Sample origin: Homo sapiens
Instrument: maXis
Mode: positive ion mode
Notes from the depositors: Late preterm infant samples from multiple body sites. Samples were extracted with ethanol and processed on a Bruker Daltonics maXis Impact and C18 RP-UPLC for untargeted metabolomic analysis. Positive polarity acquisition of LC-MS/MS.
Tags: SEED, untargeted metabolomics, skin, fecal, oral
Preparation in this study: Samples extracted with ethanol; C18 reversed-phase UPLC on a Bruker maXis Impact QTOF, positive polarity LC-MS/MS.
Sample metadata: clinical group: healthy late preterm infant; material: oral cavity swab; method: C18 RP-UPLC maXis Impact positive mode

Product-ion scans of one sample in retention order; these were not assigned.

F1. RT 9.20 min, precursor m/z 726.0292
99.082:170 115.076:170 117.092:707 157.106:252 157.124:202 175.135:582 186.126:449 206.143:102 215.148:157 233.178:401 291.220:158 313.204:149 331.215:134 371.247:196 389.255:586 390.259:104 429.289:127 447.299:643 448.300:155 503.324:139 505.340:562 561.368:105 563.381:345 564.384:141 621.326:106 621.424:263 622.423:113 679.469:281 680.474:113 723.398:541 724.405:216 724.474:999

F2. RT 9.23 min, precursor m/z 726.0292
115.076:229 117.093:999 157.105:462 157.124:317 175.135:801 186.127:320 215.147:264 233.176:355 255.161:161 291.215:161 313.202:372 331.212:305 337.110:213 371.243:155 389.255:939 390.257:254 429.291:117 445.278:157 447.299:848 448.306:212 503.330:124 505.340:641 506.345:178 563.381:634 564.391:216 619.407:112 621.429:606 622.431:222 667.330:133 679.470:413 723.400:600 724.403:386 724.476:971

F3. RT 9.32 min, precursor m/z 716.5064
81.031:42 87.045:50 97.065:44 99.082:70 115.076:496 116.081:51 117.092:229 156.097:77 157.125:88 175.134:91 185.119:51 197.118:43 231.158:43 233.181:52 255.158:48 311.185:102 313.202:48 387.238:128 389.251:64 429.290:47 445.281:200 447.298:97 503.322:142 505.343:137 543.356:66 561.362:78 563.380:97 619.410:49 620.411:51 621.428:73 677.443:61 679.463:46 713.482:999 713.986:823 714.486:434 714.988:177

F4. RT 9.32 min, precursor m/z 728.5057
101.099:13 115.078:34 117.092:26 156.103:12 157.104:14 157.126:15 175.136:19 184.073:23 186.121:15 233.181:22 289.208:12 311.181:12 331.214:12 337.109:38 339.295:17 369.227:14 387.233:25 389.252:18 390.266:12 447.293:17 503.326:17 505.339:24 561.365:12 563.381:16 570.475:12 621.416:37 679.475:22 680.479:12 725.404:71 725.528:23 726.494:55 726.989:46 728.503:999

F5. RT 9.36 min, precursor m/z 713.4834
87.045:28 97.065:9 115.075:34 117.092:19 157.106:12 157.124:19 173.122:12 175.136:14 200.123:10 203.133:13 233.177:13 311.186:9 313.199:13 337.108:25 365.143:13 371.245:9 387.246:10 389.258:12 417.249:16 447.302:14 505.343:20 533.334:15 563.377:19 564.387:11 621.423:13 679.471:17 680.471:14 690.474:40 690.992:21 691.476:16 709.970:11 710.434:17 710.479:20 711.550:20 713.482:999

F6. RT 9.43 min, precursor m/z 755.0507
99.080:203 108.087:136 115.075:395 117.092:967 157.105:544 157.123:308 175.135:699 184.076:173 186.126:689 215.148:248 233.176:504 244.169:157 255.157:130 273.191:145 313.204:282 331.213:324 371.246:212 389.255:754 390.263:182 429.284:129 445.283:162 447.298:908 448.299:250 505.338:999 506.343:238 561.367:168 563.385:734 564.390:174 619.408:157 621.424:727 622.430:330 677.451:131 679.465:585 680.469:218 737.508:480 738.514:142

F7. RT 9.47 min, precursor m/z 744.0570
87.045:159 99.082:289 108.087:151 115.077:999 117.092:895 157.106:202 157.124:352 175.135:730 185.119:153 186.127:203 233.177:469 255.158:147 313.202:252 329.198:144 331.213:270 387.239:278 389.254:576 390.258:140 445.280:319 447.297:932 448.302:172 503.324:307 505.339:732 506.341:174 561.368:233 563.382:519 564.385:196 619.406:212 621.421:509 622.434:161 677.458:126 679.466:391 680.475:132 737.512:425 738.508:129 742.506:580

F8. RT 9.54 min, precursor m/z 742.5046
87.045:63 99.080:26 115.076:47 117.092:27 156.099:12 157.125:15 175.135:34 200.123:17 229.140:13 261.169:11 311.185:11 319.219:10 337.105:18 357.197:10 359.207:11 387.241:25 389.253:27 417.247:14 445.278:22 446.286:11 447.298:31 475.295:14 503.319:16 505.335:27 533.338:10 561.374:18 563.386:28 621.425:24 677.462:12 679.466:16 719.504:26 720.009:24 737.509:26 739.542:13 740.581:14 742.504:999

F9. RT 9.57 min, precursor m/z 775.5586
87.046:212 99.081:321 108.087:215 115.075:258 117.092:970 157.106:452 157.125:483 175.134:934 176.137:125 186.125:534 215.147:222 233.178:687 255.160:145 291.217:156 313.201:285 331.211:260 337.107:123 371.244:224 389.255:856 390.258:143 429.280:154 445.283:126 447.297:999 448.301:208 503.314:152 505.339:822 506.341:262 563.379:760 564.388:230 621.426:609 677.452:152 679.467:598 680.472:258 681.468:121 737.511:381 738.511:168

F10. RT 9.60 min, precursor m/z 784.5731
99.081:202 108.086:118 115.078:255 117.092:999 157.105:398 157.125:446 175.134:908 184.076:610 186.126:855 215.148:311 233.178:598 244.169:175 273.193:150 291.219:176 313.202:298 331.212:326 371.242:164 387.241:175 389.254:912 390.259:136 445.285:129 447.298:967 448.299:286 503.324:200 505.338:885 506.343:266 561.366:192 563.379:941 564.390:233 619.401:151 621.424:746 622.418:194 679.465:617 680.469:209 737.510:559 738.513:221

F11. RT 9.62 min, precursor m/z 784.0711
81.032:113 87.045:155 99.081:307 115.077:327 117.092:918 137.107:114 157.106:343 157.124:325 175.135:650 184.074:411 186.127:519 215.146:236 233.176:478 244.168:179 273.193:136 291.221:141 313.205:225 331.212:330 371.245:193 389.255:691 390.260:206 447.300:803 448.299:142 505.340:999 506.337:208 561.368:111 563.382:807 564.385:182 619.412:132 621.425:749 622.428:296 677.450:129 679.468:529 680.470:213 737.508:482 738.512:197

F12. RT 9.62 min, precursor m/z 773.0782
87.046:157 99.081:252 108.087:119 115.077:408 117.092:999 157.105:228 157.124:355 175.135:666 176.137:98 186.126:207 233.177:416 291.220:116 313.202:231 331.213:258 371.245:132 387.240:139 389.255:678 390.258:131 429.286:107 445.279:197 447.297:850 448.305:140 503.321:121 505.338:646 506.343:165 561.365:142 563.380:616 564.385:141 619.408:137 621.424:484 622.428:154 677.448:92 679.466:515 680.471:125 737.508:350 738.509:138
